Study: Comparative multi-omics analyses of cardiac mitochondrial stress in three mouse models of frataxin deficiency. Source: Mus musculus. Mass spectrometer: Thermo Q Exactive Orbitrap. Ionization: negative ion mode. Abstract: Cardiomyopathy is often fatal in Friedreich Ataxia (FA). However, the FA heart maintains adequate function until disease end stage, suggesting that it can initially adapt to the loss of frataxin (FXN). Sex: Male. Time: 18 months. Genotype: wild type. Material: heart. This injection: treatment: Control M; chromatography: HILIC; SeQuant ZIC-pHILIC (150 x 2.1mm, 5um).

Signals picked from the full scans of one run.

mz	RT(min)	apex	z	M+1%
89.004	8.80	2.1e4	-	-
188.035	8.80	1.9e4	-	-
194.988	8.80	1.7e4	-	-
213.067	8.80	1.6e4	-	-
199.134	8.80	1.6e4	-	-
149.945	8.80	1.5e4	-	-
150.001	8.82	4.8e4	-	-
187.108	8.82	4.3e4	-	-
99.045	8.82	4.0e4	-	-
320.062	8.82	2.0e4	-	-
193.072	8.82	1.9e4	-	-
545.304	8.82	1.7e4	-	-
143.054	8.82	1.3e4	-	-
113.026	8.82	1.2e4	-	-
542.329	8.84	6.3e4	1	24
144.103	8.84	3.1e4	-	-
171.041	8.84	2.2e4	-	-
116.043	8.84	2.1e4	-	-
539.213	8.84	2.0e4	-	-
222.098	8.84	1.6e4	-	-
118.030	8.84	1.3e4	-	-
190.036	8.87	8.7e4	-	-
250.129	8.87	7.0e4	-	-
225.055	8.87	3.0e4	-	-
109.008	8.87	2.4e4	-	-
379.245	8.87	2.3e4	-	-
204.124	8.87	1.7e4	-	-
357.180	8.87	1.7e4	-	-
154.037	8.87	1.5e4	-	-
302.122	8.89	1.2e5	-	-
183.027	8.89	4.3e4	-	-
228.009	8.89	3.5e4	-	-
540.349	8.89	3.4e4	-	-
544.308	8.89	2.9e4	-	-
249.109	8.89	2.0e4	-	-
136.015	8.89	2.0e4	-	-
170.082	8.89	1.8e4	-	-
125.900	8.89	1.8e4	-	-
249.061	8.89	1.2e4	-	-
100.012	8.89	1.2e4	-	-
